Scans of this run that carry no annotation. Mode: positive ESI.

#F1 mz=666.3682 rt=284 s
ion at 453.122, 36
ion at 509.185, 128
ion at 565.248, 96
ion at 621.310, 999
ion at 666.368, 788

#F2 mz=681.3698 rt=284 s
ion at 215.143, 58
ion at 223.051, 105
ion at 271.206, 147
ion at 279.114, 160
ion at 335.177, 228
ion at 397.060, 51
ion at 453.123, 214
ion at 509.185, 506
ion at 565.248, 645
ion at 621.310, 999

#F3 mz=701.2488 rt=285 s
ion at 184.072, 45
ion at 223.051, 51
ion at 279.113, 60
ion at 453.121, 111
ion at 509.183, 194
ion at 565.246, 50
ion at 643.291, 999
ion at 701.249, 240

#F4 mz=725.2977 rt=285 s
ion at 623.316, 47
ion at 624.321, 101
ion at 643.291, 999
ion at 684.237, 184
ion at 725.294, 394

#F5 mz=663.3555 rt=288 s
ion at 184.072, 985
ion at 185.076, 342
ion at 186.077, 162
ion at 335.176, 92
ion at 453.122, 128
ion at 509.185, 455
ion at 565.247, 315
ion at 621.310, 999
ion at 622.312, 91
ion at 663.357, 564

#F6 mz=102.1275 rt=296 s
ion at 58.067, 73
ion at 60.047, 999
ion at 60.084, 459
ion at 102.129, 987

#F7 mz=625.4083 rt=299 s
ion at 105.070, 135
ion at 119.051, 10
ion at 119.087, 13
ion at 453.144, 15
ion at 509.191, 32
ion at 519.336, 34
ion at 565.246, 76
ion at 565.317, 11
ion at 565.892, 8
ion at 625.413, 999

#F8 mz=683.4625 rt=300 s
ion at 59.062, 62
ion at 511.194, 25
ion at 566.254, 23
ion at 567.253, 46
ion at 622.316, 37
ion at 623.319, 215
ion at 623.431, 39
ion at 624.435, 23
ion at 643.292, 85
ion at 683.464, 999

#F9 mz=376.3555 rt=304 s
ion at 98.978, 13
ion at 214.952, 16
ion at 256.964, 326
ion at 274.975, 109
ion at 316.907, 29
ion at 317.019, 30
ion at 341.305, 25
ion at 376.354, 999

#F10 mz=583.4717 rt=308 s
ion at 59.060, 6
ion at 59.065, 6
ion at 297.122, 94
ion at 299.139, 43
ion at 413.260, 5
ion at 565.336, 24
ion at 583.469, 999

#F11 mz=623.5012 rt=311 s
ion at 280.116, 14
ion at 282.040, 14
ion at 336.176, 68
ion at 455.197, 53
ion at 566.254, 117
ion at 567.247, 98
ion at 606.310, 221
ion at 623.502, 999

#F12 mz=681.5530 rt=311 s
ion at 468.474, 28
ion at 474.468, 16
ion at 492.475, 17
ion at 498.484, 176
ion at 509.183, 17
ion at 565.250, 12
ion at 621.310, 52
ion at 622.477, 329
ion at 681.551, 999

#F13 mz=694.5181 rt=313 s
ion at 280.261, 21
ion at 448.779, 25
ion at 449.292, 22
ion at 474.466, 80
ion at 492.480, 114
ion at 579.537, 67
ion at 654.414, 42
ion at 664.981, 62
ion at 665.482, 49
ion at 694.517, 999

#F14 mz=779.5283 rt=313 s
ion at 184.073, 71
ion at 514.461, 116
ion at 638.452, 298
ion at 697.525, 842
ion at 776.482, 77
ion at 779.532, 999

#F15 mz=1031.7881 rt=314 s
ion at 665.483, 62
ion at 689.554, 17
ion at 694.517, 156
ion at 695.018, 93
ion at 697.536, 25
ion at 786.052, 18
ion at 856.578, 193
ion at 972.372, 30
ion at 1028.953, 10
ion at 1031.784, 999

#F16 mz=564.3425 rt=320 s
ion at 203.140, 38
ion at 219.173, 649
ion at 260.164, 233
ion at 346.176, 519
ion at 564.342, 999

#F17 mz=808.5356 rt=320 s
ion at 184.072, 235
ion at 185.074, 37
ion at 540.473, 151
ion at 625.518, 72
ion at 652.438, 45
ion at 664.466, 339
ion at 667.524, 44
ion at 723.541, 999
ion at 726.551, 87
ion at 749.501, 59

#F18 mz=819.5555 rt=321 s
ion at 184.072, 141
ion at 219.174, 223
ion at 220.177, 160
ion at 565.347, 97
ion at 566.345, 111
ion at 664.468, 94
ion at 690.404, 115
ion at 723.541, 115
ion at 724.552, 103
ion at 819.549, 999

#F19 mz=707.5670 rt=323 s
ion at 494.488, 17
ion at 500.482, 15
ion at 518.493, 19
ion at 524.500, 191
ion at 648.494, 301
ion at 705.278, 10
ion at 707.567, 999

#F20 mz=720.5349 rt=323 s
ion at 184.072, 32
ion at 500.482, 120
ion at 501.483, 27
ion at 518.492, 105
ion at 519.495, 27
ion at 621.343, 135
ion at 680.431, 27
ion at 690.996, 92
ion at 691.493, 53
ion at 720.532, 999

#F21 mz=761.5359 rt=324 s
ion at 184.072, 370
ion at 444.220, 149
ion at 540.475, 243
ion at 664.467, 293
ion at 701.981, 150
ion at 723.540, 763
ion at 724.549, 262
ion at 731.524, 416
ion at 732.024, 252
ion at 761.538, 999

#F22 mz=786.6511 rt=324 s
ion at 86.097, 71
ion at 184.072, 170
ion at 198.088, 35
ion at 219.172, 23
ion at 350.169, 96
ion at 568.331, 38
ion at 715.584, 44
ion at 723.544, 33
ion at 727.444, 14
ion at 786.646, 999

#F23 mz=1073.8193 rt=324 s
ion at 540.473, 47
ion at 664.466, 134
ion at 723.541, 999
ion at 724.544, 194
ion at 1073.818, 351

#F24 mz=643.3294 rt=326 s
ion at 165.094, 6
ion at 365.139, 11
ion at 605.238, 9
ion at 621.336, 7
ion at 626.302, 7
ion at 626.405, 7
ion at 641.202, 23
ion at 641.249, 14
ion at 641.435, 7
ion at 643.326, 999

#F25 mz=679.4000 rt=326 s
ion at 59.062, 103
ion at 184.072, 999
ion at 185.076, 260
ion at 186.077, 74
ion at 621.344, 39
ion at 679.400, 552

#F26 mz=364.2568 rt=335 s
ion at 86.098, 56
ion at 136.933, 56
ion at 151.098, 44
ion at 162.944, 197
ion at 184.072, 49
ion at 222.018, 98
ion at 250.255, 142
ion at 355.250, 313
ion at 355.756, 68
ion at 364.259, 999

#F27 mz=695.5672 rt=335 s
ion at 280.265, 10
ion at 482.491, 25
ion at 488.484, 16
ion at 512.502, 175
ion at 580.534, 10
ion at 636.495, 315
ion at 695.568, 999

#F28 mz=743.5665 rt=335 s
ion at 184.073, 58
ion at 185.077, 9
ion at 538.519, 6
ion at 560.500, 159
ion at 684.493, 185
ion at 711.541, 12
ion at 741.166, 6
ion at 743.566, 999

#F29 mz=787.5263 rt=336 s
ion at 184.073, 145
ion at 185.076, 23
ion at 444.218, 49
ion at 503.293, 31
ion at 604.498, 26
ion at 638.416, 17
ion at 668.431, 29
ion at 728.451, 29
ion at 728.486, 24
ion at 787.527, 999

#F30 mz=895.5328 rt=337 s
ion at 184.072, 112
ion at 185.071, 32
ion at 283.018, 148
ion at 613.517, 102
ion at 635.486, 32
ion at 635.522, 45
ion at 835.497, 30
ion at 836.545, 78
ion at 865.969, 30
ion at 895.535, 999

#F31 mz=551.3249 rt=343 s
ion at 85.029, 39
ion at 327.078, 274
ion at 379.415, 175
ion at 383.140, 360
ion at 396.414, 56
ion at 397.419, 141
ion at 439.205, 999
ion at 495.266, 759
ion at 501.422, 84

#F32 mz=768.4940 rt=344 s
ion at 86.097, 7
ion at 162.955, 25
ion at 184.072, 209
ion at 450.290, 7
ion at 547.463, 7
ion at 585.428, 11
ion at 709.420, 199
ion at 709.513, 15
ion at 766.058, 11
ion at 768.496, 999

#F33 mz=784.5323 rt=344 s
ion at 184.072, 907
ion at 185.076, 90
ion at 219.174, 999
ion at 467.250, 75
ion at 579.498, 59
ion at 601.478, 357
ion at 643.481, 66
ion at 725.469, 405
ion at 725.520, 84
ion at 726.564, 113

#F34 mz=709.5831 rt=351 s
ion at 125.000, 37
ion at 184.074, 273
ion at 264.271, 13
ion at 496.510, 37
ion at 502.493, 34
ion at 520.504, 16
ion at 526.516, 150
ion at 650.511, 278
ion at 703.577, 23
ion at 709.582, 999

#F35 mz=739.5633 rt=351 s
ion at 184.074, 165
ion at 185.075, 34
ion at 311.263, 40
ion at 312.254, 18
ion at 556.507, 120
ion at 556.529, 52
ion at 598.492, 297
ion at 680.497, 79
ion at 680.522, 24
ion at 739.552, 999

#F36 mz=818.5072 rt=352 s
ion at 184.073, 80
ion at 198.090, 17
ion at 219.174, 46
ion at 219.186, 18
ion at 220.177, 39
ion at 526.296, 11
ion at 633.337, 18
ion at 759.436, 169
ion at 760.588, 13
ion at 818.510, 999

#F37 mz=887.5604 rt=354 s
ion at 184.073, 464
ion at 185.076, 69
ion at 269.229, 33
ion at 341.304, 131
ion at 627.535, 999
ion at 703.573, 75
ion at 704.578, 503
ion at 887.568, 318

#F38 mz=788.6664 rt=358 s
ion at 86.097, 75
ion at 184.073, 94
ion at 198.088, 36
ion at 599.504, 36
ion at 603.534, 97
ion at 605.510, 24
ion at 647.503, 226
ion at 717.591, 40
ion at 729.504, 29
ion at 788.662, 999

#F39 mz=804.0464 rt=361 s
ion at 146.982, 113
ion at 184.072, 32
ion at 599.504, 196
ion at 621.486, 780
ion at 745.478, 999
ion at 801.959, 45

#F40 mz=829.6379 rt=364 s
ion at 146.981, 49
ion at 184.071, 138
ion at 624.507, 76
ion at 645.483, 135
ion at 646.488, 965
ion at 769.478, 111
ion at 770.480, 999
ion at 826.883, 36
ion at 829.628, 175

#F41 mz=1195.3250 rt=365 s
ion at 621.483, 48
ion at 745.478, 53
ion at 751.573, 57
ion at 779.537, 38
ion at 803.542, 34
ion at 804.550, 634
ion at 805.555, 184
ion at 806.557, 42
ion at 829.549, 55
ion at 1195.325, 999

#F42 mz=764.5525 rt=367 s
ion at 184.073, 212
ion at 337.275, 14
ion at 339.290, 23
ion at 568.510, 16
ion at 623.504, 363
ion at 764.558, 999

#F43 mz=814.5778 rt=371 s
ion at 184.073, 191
ion at 627.538, 11
ion at 628.535, 15
ion at 629.551, 342
ion at 755.499, 14
ion at 806.569, 143
ion at 814.571, 999

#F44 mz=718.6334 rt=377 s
ion at 125.000, 34
ion at 184.073, 999
ion at 185.076, 259
ion at 700.584, 45

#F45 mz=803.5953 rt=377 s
ion at 184.072, 321
ion at 185.076, 48
ion at 527.338, 11
ion at 621.484, 21
ion at 745.485, 10
ion at 758.569, 78
ion at 782.583, 21
ion at 783.579, 26
ion at 803.599, 999

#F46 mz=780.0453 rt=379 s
ion at 146.981, 124
ion at 184.073, 110
ion at 575.503, 216
ion at 597.485, 884
ion at 721.479, 999
ion at 778.046, 47

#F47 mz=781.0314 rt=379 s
ion at 146.981, 160
ion at 184.072, 437
ion at 575.503, 78
ion at 576.507, 176
ion at 597.486, 309
ion at 598.488, 793
ion at 721.477, 263
ion at 722.480, 999
ion at 758.569, 88

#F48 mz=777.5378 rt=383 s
ion at 184.072, 22
ion at 478.328, 114
ion at 502.328, 154
ion at 503.332, 21
ion at 575.502, 63
ion at 649.422, 56
ion at 649.924, 20
ion at 664.267, 17
ion at 737.440, 23
ion at 777.542, 999

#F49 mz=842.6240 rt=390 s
ion at 184.072, 448
ion at 659.501, 150
ion at 759.574, 58
ion at 783.491, 157
ion at 784.585, 999
ion at 842.624, 922

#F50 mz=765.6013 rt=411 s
ion at 184.073, 113
ion at 185.077, 46
ion at 186.077, 57
ion at 187.080, 19
ion at 579.531, 9
ion at 580.537, 79
ion at 610.528, 6
ion at 624.544, 34
ion at 706.488, 23
ion at 765.600, 999

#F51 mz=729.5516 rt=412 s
ion at 184.072, 765
ion at 337.272, 355
ion at 338.277, 455
ion at 339.280, 428
ion at 340.285, 237
ion at 391.279, 220
ion at 392.283, 246
ion at 549.548, 143
ion at 588.536, 999
ion at 711.593, 260

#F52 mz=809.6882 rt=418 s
ion at 184.072, 999
ion at 626.518, 113
ion at 750.510, 151

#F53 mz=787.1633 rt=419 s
ion at 86.098, 33
ion at 125.000, 70
ion at 184.073, 999
ion at 185.075, 289
ion at 785.068, 87

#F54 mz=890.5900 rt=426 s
ion at 603.534, 60
ion at 625.517, 169
ion at 749.509, 238
ion at 808.585, 999
ion at 810.686, 32
ion at 890.586, 950

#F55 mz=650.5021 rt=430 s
ion at 334.241, 200
ion at 352.252, 106
ion at 370.262, 11
ion at 394.259, 41
ion at 542.461, 21
ion at 572.471, 33
ion at 574.515, 50
ion at 602.507, 14
ion at 632.485, 15
ion at 650.503, 999

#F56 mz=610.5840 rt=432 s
ion at 59.063, 179
ion at 262.260, 101
ion at 264.274, 101
ion at 283.264, 138
ion at 312.257, 43
ion at 337.265, 89
ion at 339.276, 143
ion at 356.073, 52
ion at 575.490, 260
ion at 610.583, 999

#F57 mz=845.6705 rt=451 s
ion at 184.073, 146
ion at 640.572, 58
ion at 662.554, 107
ion at 665.632, 108
ion at 683.641, 180
ion at 774.597, 76
ion at 785.547, 115
ion at 786.546, 686
ion at 787.604, 129
ion at 845.668, 999

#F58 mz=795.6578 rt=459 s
ion at 184.073, 55
ion at 612.570, 527
ion at 736.562, 999

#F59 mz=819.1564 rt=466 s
ion at 184.073, 999
ion at 604.602, 159
ion at 612.610, 165
ion at 630.617, 170
ion at 636.626, 231
ion at 760.533, 129
ion at 760.618, 640
ion at 790.112, 280
ion at 802.639, 78
ion at 813.690, 69

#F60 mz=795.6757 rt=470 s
ion at 184.073, 313
ion at 185.077, 21
ion at 264.265, 20
ion at 612.570, 74
ion at 612.608, 27
ion at 612.621, 14
ion at 736.549, 181
ion at 736.605, 96
ion at 795.675, 999

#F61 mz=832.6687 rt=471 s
ion at 184.073, 32
ion at 612.607, 44
ion at 626.587, 52
ion at 630.616, 51
ion at 649.514, 18
ion at 750.578, 36
ion at 773.509, 27
ion at 803.123, 39
ion at 803.624, 40
ion at 832.660, 999

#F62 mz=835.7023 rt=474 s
ion at 652.602, 559
ion at 776.595, 999

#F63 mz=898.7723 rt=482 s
ion at 86.097, 83
ion at 184.072, 27
ion at 198.088, 55
ion at 693.621, 45
ion at 715.597, 162
ion at 827.706, 63
ion at 839.593, 536
ion at 851.677, 21
ion at 898.773, 999

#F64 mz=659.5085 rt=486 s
ion at 184.072, 8
ion at 197.082, 19
ion at 264.267, 12
ion at 292.307, 7
ion at 293.307, 9
ion at 599.250, 11
ion at 599.265, 10
ion at 629.655, 7
ion at 641.632, 28
ion at 659.500, 999

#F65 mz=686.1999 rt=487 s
ion at 341.019, 78
ion at 342.021, 52
ion at 343.014, 60
ion at 355.069, 71
ion at 357.070, 59
ion at 429.089, 86
ion at 430.091, 44
ion at 431.084, 173
ion at 669.175, 51
ion at 686.200, 999

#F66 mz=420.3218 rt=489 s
ion at 118.921, 31
ion at 149.023, 67
ion at 162.945, 97
ion at 250.257, 39
ion at 264.267, 105
ion at 313.003, 31
ion at 325.041, 107
ion at 411.314, 220
ion at 411.821, 123
ion at 420.320, 999

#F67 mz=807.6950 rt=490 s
ion at 184.073, 19
ion at 618.609, 9
ion at 624.503, 10
ion at 624.569, 26
ion at 624.630, 80
ion at 748.497, 18
ion at 748.563, 39
ion at 748.619, 220
ion at 805.087, 15
ion at 807.692, 999

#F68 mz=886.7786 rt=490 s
ion at 86.097, 39
ion at 198.088, 34
ion at 600.605, 23
ion at 618.618, 16
ion at 640.599, 281
ion at 764.592, 270
ion at 815.698, 52
ion at 823.664, 99
ion at 826.663, 13
ion at 886.773, 999

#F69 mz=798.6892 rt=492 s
ion at 184.073, 400
ion at 250.251, 81
ion at 264.268, 260
ion at 600.608, 165
ion at 602.619, 54
ion at 618.618, 515
ion at 636.629, 83
ion at 739.460, 66
ion at 739.557, 61
ion at 780.670, 999

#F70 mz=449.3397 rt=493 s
ion at 59.063, 999
ion at 337.233, 113
ion at 411.315, 363
ion at 411.819, 125
ion at 419.307, 318
ion at 419.333, 156
ion at 420.320, 661
ion at 420.823, 355
ion at 428.815, 322
ion at 429.306, 219

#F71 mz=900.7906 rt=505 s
ion at 86.097, 66
ion at 184.072, 30
ion at 198.089, 37
ion at 695.638, 31
ion at 717.614, 44
ion at 794.581, 11
ion at 829.723, 54
ion at 840.691, 24
ion at 841.609, 316
ion at 900.789, 999

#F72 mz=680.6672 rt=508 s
ion at 59.062, 151
ion at 264.268, 23
ion at 439.203, 22
ion at 495.264, 102
ion at 551.328, 112
ion at 604.598, 29
ion at 607.391, 122
ion at 662.645, 60
ion at 663.453, 382
ion at 680.663, 999

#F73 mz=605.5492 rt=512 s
ion at 224.236, 94
ion at 236.236, 999
ion at 237.240, 683
ion at 254.247, 173
ion at 255.250, 101
ion at 264.267, 361
ion at 265.271, 332
ion at 575.596, 107
ion at 587.597, 394
ion at 605.547, 862

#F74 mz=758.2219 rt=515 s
ion at 184.072, 255
ion at 221.083, 32
ion at 281.050, 166
ion at 299.061, 41
ion at 341.017, 70
ion at 355.069, 59
ion at 415.037, 64
ion at 429.088, 88
ion at 503.107, 132
ion at 758.221, 999

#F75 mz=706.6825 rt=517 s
ion at 59.061, 149
ion at 184.074, 52
ion at 333.278, 85
ion at 339.286, 67
ion at 580.361, 46
ion at 647.545, 145
ion at 671.559, 69
ion at 684.624, 196
ion at 688.647, 80
ion at 706.681, 999

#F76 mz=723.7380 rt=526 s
ion at 88.113, 128
ion at 540.472, 74
ion at 607.397, 74
ion at 636.625, 144
ion at 645.440, 68
ion at 663.451, 275
ion at 664.466, 130
ion at 706.502, 999
ion at 706.547, 128
ion at 723.731, 436

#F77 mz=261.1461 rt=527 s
ion at 98.975, 999
ion at 99.979, 254
ion at 140.001, 261
ion at 141.004, 173
ion at 158.994, 81
ion at 159.033, 286
ion at 160.000, 144
ion at 160.035, 221
ion at 177.042, 86
ion at 242.973, 87

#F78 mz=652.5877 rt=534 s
ion at 264.268, 173
ion at 265.271, 233
ion at 266.275, 86
ion at 283.282, 36
ion at 616.630, 99
ion at 634.641, 999
ion at 652.591, 72

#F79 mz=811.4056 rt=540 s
ion at 184.072, 447
ion at 185.076, 38
ion at 628.534, 47
ion at 628.589, 20
ion at 686.639, 25
ion at 709.380, 418
ion at 752.525, 58
ion at 752.585, 45
ion at 753.353, 27
ion at 811.404, 999

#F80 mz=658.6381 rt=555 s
ion at 360.352, 192
ion at 640.629, 999
ion at 658.647, 262

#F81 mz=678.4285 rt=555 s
ion at 264.269, 50
ion at 292.301, 53
ion at 360.353, 33
ion at 361.354, 66
ion at 362.359, 62
ion at 363.361, 34
ion at 641.632, 58
ion at 642.638, 77
ion at 643.639, 999
ion at 660.664, 241

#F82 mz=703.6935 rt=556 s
ion at 125.000, 36
ion at 133.088, 28
ion at 184.072, 886
ion at 343.255, 55
ion at 385.241, 48
ion at 671.634, 47
ion at 685.568, 60
ion at 686.676, 32
ion at 687.569, 165
ion at 703.694, 999

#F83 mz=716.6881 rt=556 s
ion at 59.062, 575
ion at 59.083, 26
ion at 184.074, 93
ion at 627.257, 57
ion at 698.729, 120
ion at 699.597, 735
ion at 716.687, 999

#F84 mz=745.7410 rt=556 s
ion at 88.078, 555
ion at 88.113, 702
ion at 184.072, 999
ion at 185.076, 172
ion at 641.644, 171
ion at 679.602, 220
ion at 680.620, 309
ion at 687.568, 288
ion at 727.651, 228
ion at 727.713, 365

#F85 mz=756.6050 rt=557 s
ion at 184.073, 18
ion at 337.240, 215
ion at 355.251, 91
ion at 360.351, 12
ion at 397.292, 31
ion at 416.312, 14
ion at 696.585, 398
ion at 714.595, 14
ion at 756.608, 999

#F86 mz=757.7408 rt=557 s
ion at 100.111, 106
ion at 184.072, 240
ion at 337.240, 341
ion at 338.245, 233
ion at 355.252, 126
ion at 356.255, 117
ion at 669.606, 55
ion at 696.582, 92
ion at 697.589, 999
ion at 757.745, 216

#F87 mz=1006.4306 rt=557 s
ion at 348.995, 38
ion at 677.615, 568
ion at 678.112, 344
ion at 678.151, 53
ion at 680.622, 105
ion at 946.485, 41
ion at 946.551, 135
ion at 946.585, 104
ion at 970.476, 84
ion at 1006.434, 999

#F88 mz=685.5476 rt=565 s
ion at 317.209, 105
ion at 650.621, 5
ion at 683.353, 6
ion at 685.555, 999

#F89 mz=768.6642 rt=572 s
ion at 151.074, 87
ion at 184.072, 805
ion at 191.107, 67
ion at 477.375, 54
ion at 627.535, 117
ion at 709.505, 74
ion at 732.713, 54
ion at 750.734, 218
ion at 751.636, 160
ion at 768.663, 999

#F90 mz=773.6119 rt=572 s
ion at 184.072, 108
ion at 185.077, 11
ion at 647.544, 7
ion at 731.586, 10
ion at 773.622, 999

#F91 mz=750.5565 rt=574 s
ion at 88.112, 111
ion at 184.074, 12
ion at 361.277, 23
ion at 463.293, 16
ion at 479.410, 9
ion at 494.492, 29
ion at 540.517, 10
ion at 732.721, 13
ion at 733.588, 33
ion at 750.558, 999

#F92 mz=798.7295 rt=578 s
ion at 184.072, 80
ion at 186.076, 15
ion at 311.254, 24
ion at 493.426, 23
ion at 519.450, 18
ion at 542.491, 33
ion at 547.468, 15
ion at 738.448, 25
ion at 739.484, 24
ion at 798.731, 999

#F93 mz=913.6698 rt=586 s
ion at 88.112, 17
ion at 600.508, 35
ion at 601.518, 255
ion at 602.522, 528
ion at 604.534, 19
ion at 614.485, 19
ion at 896.741, 167
ion at 897.691, 64
ion at 913.670, 999

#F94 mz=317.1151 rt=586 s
ion at 144.933, 41
ion at 197.047, 72
ion at 256.964, 464
ion at 274.968, 327
ion at 317.114, 999

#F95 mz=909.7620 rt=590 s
ion at 59.062, 42
ion at 263.233, 24
ion at 337.264, 15
ion at 595.464, 22
ion at 597.485, 252
ion at 599.500, 230
ion at 824.681, 23
ion at 877.722, 48
ion at 894.748, 27
ion at 909.756, 999

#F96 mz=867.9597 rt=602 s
ion at 233.187, 348
ion at 523.472, 999
ion at 563.794, 748
ion at 564.800, 770
ion at 565.794, 573
ion at 599.500, 399
ion at 601.520, 535
ion at 611.883, 665
ion at 612.886, 580
ion at 851.713, 881

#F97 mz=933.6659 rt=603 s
ion at 597.483, 34
ion at 599.502, 64
ion at 601.517, 32
ion at 619.472, 54
ion at 621.484, 90
ion at 623.499, 42
ion at 875.710, 636
ion at 901.725, 769
ion at 933.667, 999

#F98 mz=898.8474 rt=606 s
ion at 576.507, 141
ion at 577.509, 151
ion at 597.489, 128
ion at 598.492, 461
ion at 599.497, 722
ion at 600.507, 626
ion at 601.512, 866
ion at 602.522, 588
ion at 603.527, 648
ion at 881.753, 999

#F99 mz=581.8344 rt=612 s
ion at 523.227, 6
ion at 581.835, 999

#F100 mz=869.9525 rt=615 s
ion at 573.488, 264
ion at 575.497, 128
ion at 586.493, 147
ion at 589.610, 111
ion at 597.491, 172
ion at 599.500, 129
ion at 623.503, 101
ion at 851.855, 89
ion at 866.726, 999
ion at 866.829, 104

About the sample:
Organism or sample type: Homo sapiens
Preparation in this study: Serum lipid extraction.
Clinical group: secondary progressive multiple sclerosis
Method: LC-QTOF positive mode
Material: serum
Title: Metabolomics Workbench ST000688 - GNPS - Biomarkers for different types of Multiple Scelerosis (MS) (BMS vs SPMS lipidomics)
